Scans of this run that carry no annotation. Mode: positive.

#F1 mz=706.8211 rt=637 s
top (above 50% of base peak): m/z 706.822
high (20-50%): m/z 365.136
mid (5-20%): m/z 81.030 117.089 175.133 641.517 679.467 704.502 704.835 705.170
low (below 5%): m/z 267.175 325.223 363.912 366.142 389.249 409.271 447.298 496.337

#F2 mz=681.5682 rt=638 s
top (above 50% of base peak): m/z 337.104 365.135 681.568
high (20-50%): m/z 366.140
mid (5-20%): m/z 338.108 367.144 615.492 678.413 679.467 679.551
low (below 5%): m/z 229.146 495.033 495.270 551.331 616.511 664.461 678.522 679.403

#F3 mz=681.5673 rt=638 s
top (above 50% of base peak): m/z 365.138 681.565
high (20-50%): m/z 337.106 366.139
mid (5-20%): m/z 338.109 615.498 678.416
low (below 5%): m/z 87.043 367.148 495.263 663.469 664.467 678.368 678.519 679.460 679.528 679.584

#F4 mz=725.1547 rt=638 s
top (above 50% of base peak): m/z 725.154
high (20-50%): m/z 685.436 723.167 723.510
mid (5-20%): m/z 81.031 87.043 365.150 583.395 589.544 686.443 687.440 706.159 706.489 706.818 721.498 723.601
low (below 5%): m/z 175.131 709.480

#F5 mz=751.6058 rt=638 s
top (above 50% of base peak): m/z 751.608
mid (5-20%): m/z 87.042 247.834 269.188 273.171 555.292 725.160 725.497 748.183 748.483 748.511 748.663 748.839 749.036 749.178 749.517 749.589 749.846

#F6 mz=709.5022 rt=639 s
top (above 50% of base peak): m/z 706.154 706.487 706.822
high (20-50%): m/z 707.158
mid (5-20%): m/z 365.137 641.511 707.488
low (below 5%): m/z 366.142 642.514 705.801 707.579 707.822

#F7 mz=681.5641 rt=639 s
top (above 50% of base peak): m/z 337.105 365.137 681.568
mid (5-20%): m/z 338.106 366.141 367.141 678.417 679.441
low (below 5%): m/z 314.279 337.044 439.201 551.292 589.425 615.495 660.949 663.450 664.463 679.536

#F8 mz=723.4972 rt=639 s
top (above 50% of base peak): m/z 685.436 723.508
high (20-50%): m/z 87.044 200.123 283.263 686.443 720.604 720.643 721.513 721.613
mid (5-20%): m/z 117.089 175.131 186.125 284.272 316.139 588.526 706.830 720.463

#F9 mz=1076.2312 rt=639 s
top (above 50% of base peak): m/z 1076.227
high (20-50%): m/z 1073.745
mid (5-20%): m/z 81.031 87.043 1048.752 1053.225 1073.260 1074.253
low (below 5%): m/z 195.910 255.152 276.073 356.254 365.136 454.331 726.959 737.522 872.855 1046.716

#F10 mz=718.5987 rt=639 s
top (above 50% of base peak): m/z 283.265 718.597
high (20-50%): m/z 87.043 229.143 715.487 715.543
mid (5-20%): m/z 99.083 101.094 117.090 233.180 255.154 266.850 284.273 337.112 345.039 352.255 715.830 716.166

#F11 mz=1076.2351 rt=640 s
top (above 50% of base peak): m/z 1076.230
high (20-50%): m/z 1073.760
mid (5-20%): m/z 1047.733 1073.254 1074.255
low (below 5%): m/z 81.030 115.057 258.162 533.323 591.384 707.450 845.814 880.035 971.670 1046.719 1053.216 1073.087 1073.962

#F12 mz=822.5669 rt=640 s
top (above 50% of base peak): m/z 822.568
high (20-50%): m/z 87.042 802.890 803.234 819.907 820.243 820.569
mid (5-20%): m/z 215.146 229.147 538.502 763.873 786.012 803.562 803.899 804.255 818.609 819.620 820.917

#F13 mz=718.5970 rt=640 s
top (above 50% of base peak): m/z 718.600
high (20-50%): m/z 87.042 203.130 258.164 283.258 337.100 403.242 715.487 715.542 715.835
mid (5-20%): m/z 101.095 175.130 200.124 273.193 319.217 345.232 354.242 716.534

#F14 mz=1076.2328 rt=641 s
top (above 50% of base peak): m/z 1076.230
mid (5-20%): m/z 87.043 1053.756 1073.259 1073.752 1074.260
low (below 5%): m/z 485.841 591.374 704.998 908.693 934.847 989.163 1048.221 1052.687 1052.730 1053.169 1053.228 1072.798

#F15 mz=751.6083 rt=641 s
top (above 50% of base peak): m/z 751.609
high (20-50%): m/z 748.494 749.509
mid (5-20%): m/z 87.044 88.050 469.342 703.477 725.150 726.178 747.584 748.173 748.565 748.632 748.847 749.583 749.636 749.857 750.024

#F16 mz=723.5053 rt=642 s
top (above 50% of base peak): m/z 87.043 685.440 723.505
high (20-50%): m/z 117.090 283.265 720.626 721.498 721.639 721.854
mid (5-20%): m/z 203.128 257.161 286.853 304.218 325.211 686.130 686.441 720.471 721.557

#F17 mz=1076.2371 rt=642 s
top (above 50% of base peak): m/z 1076.229
mid (5-20%): m/z 1052.715 1053.233 1073.251 1073.755 1074.258
low (below 5%): m/z 81.033 145.086 168.137 169.057 261.169 365.138 399.239 419.269 596.391 1029.716 1053.718 1072.439

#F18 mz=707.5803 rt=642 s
top (above 50% of base peak): m/z 365.138 707.585
high (20-50%): m/z 704.483 704.839 705.459 705.809
mid (5-20%): m/z 101.094 186.126 305.876 366.144 380.244 389.266 438.289 467.819 524.861 705.159 705.530 705.581

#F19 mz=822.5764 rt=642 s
top (above 50% of base peak): m/z 822.570
high (20-50%): m/z 819.896 820.572
mid (5-20%): m/z 87.043 229.142 513.321 802.892 803.230 803.556 803.899 804.232 806.201 818.906 819.616 820.234 820.921 821.076
low (below 5%): m/z 392.935

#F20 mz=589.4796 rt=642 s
top (above 50% of base peak): m/z 587.550
high (20-50%): m/z 589.485
mid (5-20%): m/z 249.139 365.134 587.036 587.271 587.632
low (below 5%): m/z 177.057 201.057 284.812 399.209 418.983 452.380 505.346 522.953 527.514 586.413 586.474

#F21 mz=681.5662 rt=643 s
top (above 50% of base peak): m/z 365.138 681.566
high (20-50%): m/z 337.106
mid (5-20%): m/z 338.113 366.140 678.417
low (below 5%): m/z 90.976 186.125 226.955 339.108 343.218 367.131 495.266 663.463 664.460 679.415 679.454 679.541

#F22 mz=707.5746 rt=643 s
top (above 50% of base peak): m/z 365.134 705.455 707.584
high (20-50%): m/z 366.141 704.492 705.164 705.801
mid (5-20%): m/z 81.033 117.091 186.123 248.160 363.920 365.085 409.775 467.312 621.419 704.980 705.580

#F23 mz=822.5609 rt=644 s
top (above 50% of base peak): m/z 822.563
high (20-50%): m/z 803.226 819.915 820.237 820.566 820.922
mid (5-20%): m/z 87.044 99.080 203.131 305.877 313.203 326.228 785.521 802.861 803.563 819.605 819.683 820.151

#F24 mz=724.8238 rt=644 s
top (above 50% of base peak): m/z 724.818
high (20-50%): m/z 87.044
mid (5-20%): m/z 81.032 203.125 685.439 686.443 721.513 721.625 723.166
low (below 5%): m/z 200.120 273.187 283.261 313.192 374.255 389.245 621.415 721.852 722.504

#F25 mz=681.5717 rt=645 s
top (above 50% of base peak): m/z 365.136 681.565
high (20-50%): m/z 337.105
mid (5-20%): m/z 366.143 678.421
low (below 5%): m/z 243.947 297.212 338.113 343.228 363.184 366.108 367.149 416.955 663.441 666.639 678.509 679.411 679.574

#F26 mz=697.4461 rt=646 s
top (above 50% of base peak): m/z 233.080 629.453 697.444
high (20-50%): m/z 338.108 630.466 694.615 695.472 695.575
mid (5-20%): m/z 309.276 337.109 397.388 415.253 417.256 539.456 646.437 678.603 695.525 695.799

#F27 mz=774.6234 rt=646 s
top (above 50% of base peak): m/z 706.636 707.636
high (20-50%): m/z 770.613 771.639
mid (5-20%): m/z 233.072 487.305 607.473 608.474 706.537 708.649 728.617 729.624 771.473 771.531 771.603 772.580 772.618 774.616

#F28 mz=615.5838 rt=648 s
top (above 50% of base peak): m/z 615.580
mid (5-20%): m/z 612.394
low (below 5%): m/z 87.045 219.061 233.082 243.160 300.847 313.209 337.109 338.107 515.328 573.375 604.892 611.886 612.510 612.556 612.898 613.421

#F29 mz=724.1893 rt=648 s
top (above 50% of base peak): m/z 87.043 99.079 685.443 686.447 724.180
high (20-50%): m/z 117.094 175.124 186.125 233.171 283.266 325.226 389.249 438.287 447.300 496.331 720.594 721.517 722.506

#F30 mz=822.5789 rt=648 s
top (above 50% of base peak): m/z 822.569
high (20-50%): m/z 820.574 820.919
mid (5-20%): m/z 87.042 117.091 525.359 683.498 684.496 802.885 803.234 819.602 819.696 819.900 820.239 821.056
low (below 5%): m/z 286.861 305.879 313.200

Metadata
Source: Homo sapiens
Instrument: maXis
Study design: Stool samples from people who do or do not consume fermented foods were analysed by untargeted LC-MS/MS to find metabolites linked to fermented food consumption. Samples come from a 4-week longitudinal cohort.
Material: feces
Project: Danone fermentation study
MassIVE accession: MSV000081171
